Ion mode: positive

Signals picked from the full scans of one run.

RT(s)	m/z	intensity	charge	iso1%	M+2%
43	114.988	1.9e2	-	-	-
43	414.881	1.4e2	-	-	-
43	214.915	1.1e2	-	-	-
43	612.887	9.0e1	-	-	-
44	254.940	2.7e2	-	-	-
44	268.948	1.6e2	-	-	-
44	140.961	3.0e2	1	18	-
44	112.967	1.2e2	-	-	-
46	320.863	1.0e3	-	-	-
46	351.818	3.5e2	-	-	-
46	528.754	1.6e2	-	-	-
46	778.634	1.0e2	-	-	-
47	274.873	3.1e2	-	-	-
47	526.756	2.9e2	-	-	-
47	442.794	2.3e2	-	-	-
47	190.912	1.1e2	-	-	-
47	444.797	9.1e1	-	-	-
47	610.716	9.1e1	-	-	-
47	380.764	4.4e2	-	-	-
47	716.612	3.3e2	-	-	-
47	800.573	2.5e2	-	-	-
47	616.672	1.9e2	-	-	-
47	802.568	1.8e2	-	-	-
47	808.539	1.0e2	-	-	-
48	290.844	3.3e3	-	-	-
48	206.880	1.8e3	-	-	-
48	122.922	1.1e3	-	-	-
48	292.846	1.1e3	-	-	-
48	542.728	8.2e2	-	-	-
48	458.766	6.8e2	-	-	-
48	208.884	6.2e2	-	-	-
48	544.726	4.4e2	-	-	-
48	460.764	3.2e2	-	-	-
48	124.923	2.4e2	-	-	-
48	294.844	1.5e2	-	-	-
48	790.560	1.0e2	-	-	-
48	1122.435	9.1e1	-	-	-
48	792.556	1.2e2	-	-	-
48	622.632	9.3e1	-	-	-
49	208.972	1.3e3	-	-	-
50	185.032	1.0e3	-	-	-
50	171.017	3.5e2	-	-	-
50	204.873	2.1e2	-	-	-
50	105.110	9.3e1	-	-	-
51	174.893	1.5e2	-	-	-
51	258.111	1.3e2	-	-	-
51	305.136	1.0e2	-	-	-
51	148.056	6.6e2	-	-	-
51	130.044	6.2e2	-	-	-
51	147.075	4.6e2	-	-	-
51	102.054	1.7e2	-	-	-
51	131.052	1.0e2	-	-	-
52	215.018	2.6e2	-	-	-
52	104.070	2.2e2	-	-	-
52	252.974	1.1e2	-	-	-
53	455.112	8.2e2	1	19	-
53	219.026	1.6e2	-	-	-
54	138.053	3.5e2	-	-	-
55	263.015	5.5e2	-	-	-
55	427.095	1.0e2	-	-	-
55	490.175	4.2e2	-	-	-
55	161.092	1.7e2	-	-	-
55	247.044	8.9e1	-	-	-
55	163.061	8.8e1	-	-	-
56	348.066	1.1e3	-	-	-
56	543.128	1.0e3	1	24	14
56	276.118	5.5e2	-	-	-
56	325.112	4.8e2	-	-	-
56	335.062	4.6e2	1	14	-
56	116.069	2.9e2	-	-	-
56	343.123	2.9e2	-	-	-
56	127.039	2.4e2	-	-	-
56	349.074	2.0e2	-	-	-
56	277.107	1.9e2	-	-	-
56	145.050	1.8e2	-	-	-
56	123.055	1.6e2	-	-	-
56	685.237	1.2e2	-	-	-
56	1749.544	1.0e2	1	104	-
56	217.129	8.8e1	-	-	-
56	489.194	1.7e2	-	-	-
56	484.114	1.7e2	-	-	-
56	1407.425	1.4e2	1	70	-
56	332.135	9.9e1	-	-	-
56	643.172	9.9e1	-	-	-
56	514.127	9.6e1	-	-	-
56	136.062	9.3e1	-	-	-
56	475.175	9.2e1	-	-	-
57	381.064	3.8e3	-	-	-
57	382.074	1.3e3	-	-	-
57	383.075	9.9e2	1	15	-
57	723.193	6.2e2	1	28	16
57	365.103	5.6e2	-	-	-
57	1065.309	2.5e2	1	43	-
57	613.156	1.2e2	-	-	-
57	738.153	1.0e2	1	69	-
57	133.060	9.5e1	-	-	-
57	460.199	4.1e2	1	21	-
57	476.160	1.0e2	-	-	-
58	118.085	3.3e2	1	8	-
58	277.031	1.8e2	-	-	-
59	517.002	1.7e2	-	-	-
59	242.988	5.8e2	1	10	-
59	623.059	1.6e2	-	-	-
59	280.945	1.3e2	-	-	-
80	484.116	2.5e2	1	20	16
80	118.085	2.3e2	1	9	-
80	348.065	1.1e3	1	19	-
80	277.034	1.3e2	-	-	-
80	364.064	9.7e1	-	-	-
86	150.059	1.7e2	-	-	-
87	133.032	1.1e2	-	-	-
90	242.990	2.8e2	1	11	14
90	169.013	2.7e2	-	-	-
90	227.016	1.9e2	-	-	-
90	125.023	1.0e2	-	-	-
90	113.024	1.0e2	-	-	-
91	393.981	3.7e2	1	19	-
91	437.972	3.1e2	-	-	-
91	111.008	1.2e2	1	3	-
91	129.017	3.0e2	-	-	-
91	139.002	2.7e2	1	12	-
91	438.978	2.6e2	-	-	-
91	157.012	9.3e1	-	-	-
92	337.088	2.4e2	2	33	-
92	215.016	1.9e2	-	-	-
98	165.055	1.5e2	-	-	-
109	123.043	2.8e2	-	-	-
110	322.082	4.4e2	2	31	-
110	643.168	4.4e2	1	32	16
110	130.050	1.2e2	-	-	-
110	514.129	1.0e2	-	-	-
110	332.135	2.6e2	-	-	-
110	330.058	1.6e2	-	-	-
111	332.131	2.8e2	-	-	-
113	182.078	6.9e2	-	-	-
113	613.158	6.4e2	1	26	19
113	165.052	5.5e2	-	-	-
113	484.117	1.7e2	-	-	-
113	183.085	1.2e2	-	-	-
114	307.078	3.9e2	2	34	-
114	136.074	3.2e2	-	-	-
114	101.023	1.8e2	1	7	-
114	147.044	1.5e2	-	-	-
114	308.083	1.5e2	-	-	-
114	355.073	9.9e1	-	-	-
114	269.160	9.4e1	-	-	-
114	346.053	1.6e2	1	14	-
114	407.997	1.4e2	-	-	-
118	348.069	3.2e2	1	13	4
118	132.099	4.6e2	-	-	-
119	269.108	3.8e2	1	16	-
119	136.061	3.5e2	1	11	-
123	152.058	1.6e2	-	-	-
123	284.100	1.0e2	-	-	-
127	346.112	1.5e2	-	-	-
130	229.155	1.1e2	-	-	-
132	261.145	1.3e2	-	-	-
136	335.133	1.0e2	-	-	-
148	247.129	1.1e2	-	-	-
153	167.090	2.7e2	-	-	-
153	121.083	1.8e2	1	8	-
153	131.049	9.8e1	-	-	-
156	434.160	1.0e2	-	-	-
157	368.098	9.6e1	-	-	-
159	384.114	1.9e2	-	-	-
160	281.148	1.7e2	1	20	-
162	308.092	1.5e2	-	-	-
162	242.100	1.3e2	-	-	-
163	308.089	1.7e2	-	-	-
163	404.146	1.7e2	-	-	-
164	219.133	2.1e2	-	-	-
171	203.138	1.3e2	-	-	-
171	233.150	1.0e2	1	14	-
175	363.166	9.9e1	-	-	-
176	474.170	6.2e2	1	28	-
176	319.137	1.9e2	1	16	-
182	298.095	1.4e2	-	-	-
184	501.123	2.0e2	-	-	-
187	229.156	9.1e1	1	18	-
189	448.190	8.2e2	1	25	-
192	189.071	2.3e2	-	-	-
192	205.096	4.8e2	1	17	-
193	593.196	1.6e2	1	31	-
194	411.087	9.8e1	-	-	-
194	307.167	1.7e2	-	-	-
196	561.240	2.8e2	1	34	-
201	757.218	1.0e2	-	-	-
201	231.171	2.3e2	-	-	-
208	787.234	8.9e1	-	-	-
211	611.159	2.1e2	1	28	-
214	347.130	4.4e2	-	-	-
214	438.187	2.9e2	1	21	-
214	279.138	1.2e2	-	-	-
216	1161.291	4.5e2	1	58	21
216	1742.443	1.3e2	-	-	-
217	582.151	3.1e3	1	32	7
217	563.138	2.7e2	-	-	-
217	580.141	2.2e2	-	-	-
217	603.132	1.6e2	1	33	-
217	613.135	1.2e2	-	-	-
217	608.103	9.3e1	2	52	-
217	579.133	1.1e2	-	-	-
218	436.173	1.0e2	-	-	-
218	438.188	3.0e2	1	23	-
219	177.054	1.9e2	-	-	-
220	449.106	1.7e2	-	-	-
220	467.117	1.4e2	1	26	-
223	243.047	8.8e1	-	-	-
226	408.180	2.9e2	-	-	-
227	595.165	3.3e2	1	35	18
227	743.202	8.9e1	1	31	-
227	265.155	9.3e1	-	-	-
228	582.152	3.2e3	1	32	7
228	563.140	2.4e2	-	-	-
228	1742.460	9.8e1	1	59	-
229	603.132	2.0e2	-	-	-
229	1741.430	1.4e2	-	-	-
229	1214.207	1.1e2	-	-	-
230	406.165	1.4e2	-	-	-
230	727.204	1.2e2	1	34	-
231	406.161	1.4e2	-	-	-
231	408.176	3.6e2	1	27	-
231	1215.217	1.1e2	-	-	-
232	1161.292	3.9e2	1	63	25
232	563.135	3.1e2	-	-	-
232	580.143	2.4e2	-	-	-
232	613.140	1.8e2	-	-	-
232	1741.453	1.7e2	1	74	-
232	245.185	1.9e2	-	-	-
232	579.134	1.0e2	-	-	-
232	1725.432	8.9e1	-	-	-
233	1145.299	2.6e2	1	42	25
233	422.158	1.4e2	-	-	-
233	566.154	3.1e3	1	30	7
233	547.144	3.1e2	1	30	-
233	587.139	1.6e2	1	33	-
235	449.106	4.7e2	1	25	-
235	613.928	1.8e2	-	-	-
235	1274.231	1.2e2	1	104	-
235	209.154	1.0e2	-	-	-
236	612.164	5.3e3	1	33	9
236	1221.313	3.8e2	1	59	25
236	643.148	1.8e2	-	-	-
236	1831.473	1.7e2	1	88	47
236	664.068	1.7e2	-	-	-
236	665.076	1.3e2	1	38	-
236	610.152	2.9e2	-	-	-
236	633.144	2.0e2	-	-	-
236	609.142	1.5e2	-	-	-
236	664.075	1.5e2	-	-	-
237	515.138	1.4e2	1	28	-
238	757.215	1.2e2	1	40	-
239	422.158	1.5e2	-	-	-
239	291.173	1.2e2	-	-	-
240	595.163	6.5e2	1	32	-
241	337.055	1.7e2	1	19	-
242	209.154	1.4e2	-	-	-
242	610.256	9.7e1	-	-	-
242	653.307	1.3e2	2	41	-
244	587.136	1.9e2	-	-	-
244	566.154	2.5e3	1	29	6
244	547.141	2.3e2	-	-	-
245	730.044	2.5e2	1	56	-
245	727.208	1.8e2	1	38	11
245	677.135	1.4e2	-	-	-
245	699.114	1.3e2	1	22	-
245	1407.182	1.1e2	-	-	-
245	437.988	1.1e2	-	-	-
246	787.227	1.4e2	-	-	-
246	1068.109	1.4e2	1	106	-
246	340.070	8.5e2	-	-	-
247	449.098	2.8e3	1	37	-
247	612.155	9.3e1	-	-	-
248	448.097	1.9e2	-	-	-
248	431.097	1.3e2	1	19	-
249	773.191	1.9e2	1	36	-
250	566.155	3.7e3	1	31	7
250	1129.301	1.8e2	1	67	23
250	1693.446	1.5e2	-	-	-
250	1182.205	9.9e1	-	-	-
250	547.141	4.7e2	1	36	7
250	587.136	2.3e2	1	31	11
250	1151.282	1.4e2	1	61	-
252	159.102	9.2e1	-	-	-
256	237.192	9.6e1	-	-	-
257	596.167	5.3e3	1	35	8
257	433.110	6.8e2	1	26	-
257	1242.235	2.0e2	1	91	49
257	596.896	1.7e2	-	-	-
257	597.897	1.6e2	2	91	-
258	617.146	2.7e2	1	33	9
258	648.077	1.9e2	-	-	-
258	649.080	1.6e2	-	-	-
258	1211.305	1.5e2	1	59	-
258	552.311	9.2e1	-	-	-
261	480.218	6.8e2	1	32	-
262	741.199	9.0e1	-	-	-
263	179.067	1.2e2	-	-	-
263	758.197	4.8e3	1	33	9
263	565.151	3.6e2	1	24	-
263	779.178	2.0e2	-	-	-
263	395.092	1.1e2	-	-	-
263	756.192	9.3e1	-	-	-
264	1513.381	1.4e2	1	70	-
264	761.201	1.0e2	-	-	-
265	787.204	6.4e3	1	39	12
265	626.179	5.4e3	1	34	9
265	482.235	5.7e2	1	28	7
265	463.120	3.9e2	1	25	-
265	626.760	2.1e2	-	-	-
265	678.085	1.4e2	-	-	-
265	1411.376	1.2e2	-	-	-
265	1271.328	1.0e2	1	65	31
265	625.911	8.9e1	-	-	-
266	647.157	2.1e2	1	32	13
266	1302.257	9.7e1	1	100	-
266	679.088	1.2e2	-	-	-
268	480.219	6.4e2	1	24	-
268	481.229	1.8e2	-	-	-
269	579.170	1.0e2	-	-	-
270	482.237	4.6e2	1	28	-
271	801.224	1.2e2	1	39	21
271	596.169	1.4e2	-	-	-
271	653.134	1.3e2	-	-	-
272	683.143	8.5e2	1	36	9
273	279.172	1.3e2	-	-	-
273	433.110	7.4e2	1	27	6
275	757.197	3.3e2	1	32	-
275	609.184	9.3e1	1	39	-
276	787.211	2.6e2	1	40	19
276	787.208	2.5e2	1	42	20
278	347.165	2.4e2	-	-	-
279	339.068	4.8e2	1	18	-
279	669.166	1.4e2	-	-	-
279	538.224	1.3e2	1	31	-
280	503.187	8.7e2	1	30	8
280	311.126	2.7e2	-	-	-
280	593.147	2.3e2	-	-	-
280	341.135	2.1e2	1	24	-
280	323.127	1.7e2	-	-	-
280	543.180	1.5e2	-	-	-
280	520.197	9.6e1	-	-	-
280	757.192	9.1e2	1	38	14
281	787.204	2.3e2	1	37	24
281	609.183	9.3e1	-	-	-
281	147.043	1.6e2	-	-	-
282	331.154	1.4e2	1	22	-
283	463.119	8.4e2	1	28	-
284	449.104	5.4e2	1	22	-
285	339.071	2.5e2	1	17	-
285	655.182	9.6e1	-	-	-
286	479.117	2.0e2	1	29	-
286	321.060	2.0e2	-	-	-
290	758.346	9.3e1	-	-	-
291	823.202	1.5e2	-	-	-
291	802.227	4.1e3	1	32	8
292	741.194	8.0e3	1	37	11
292	331.077	8.7e2	1	23	-
292	493.130	8.6e2	1	30	7
292	1541.419	1.1e2	1	100	43
293	771.187	1.1e4	-	-	-
293	772.212	6.5e3	1	33	7
293	775.210	1.1e2	-	-	-
293	793.190	2.1e2	1	45	-
295	655.185	5.5e2	1	38	10
295	347.073	1.9e2	-	-	-
295	385.128	1.6e2	-	-	-
295	509.124	1.1e2	-	-	-
297	515.152	5.5e2	1	28	8
297	677.202	1.1e2	-	-	-
297	595.161	1.1e2	-	-	-
297	717.199	9.3e1	-	-	-
302	639.188	2.5e3	1	32	9
303	655.186	1.5e2	-	-	-
304	609.179	2.2e2	-	-	-
306	577.151	1.0e3	1	30	8
307	625.173	5.9e2	1	29	8
307	741.200	1.2e3	1	36	8
307	317.029	1.6e2	-	-	-
308	787.204	9.1e1	-	-	-
310	801.215	2.2e2	1	48	20
311	771.210	1.0e3	1	43	13
311	639.189	1.1e2	1	33	-
314	353.082	5.8e2	1	25	-
316	859.188	5.2e2	1	42	-
318	331.079	1.3e2	-	-	-
318	493.112	4.6e3	-	-	-
318	494.125	2.2e3	-	-	-
318	985.257	2.1e3	1	50	18
318	495.139	6.6e2	-	-	-
318	492.125	1.5e2	-	-	-
318	1038.170	1.3e2	1	87	-
318	496.136	1.3e2	-	-	-
318	1007.242	9.9e1	-	-	-
320	463.120	6.3e2	-	-	-
320	214.179	2.0e2	-	-	-
320	507.112	1.1e2	1	30	-
324	835.267	8.8e1	-	-	-
328	659.193	1.4e2	-	-	-
328	719.221	1.0e2	-	-	-
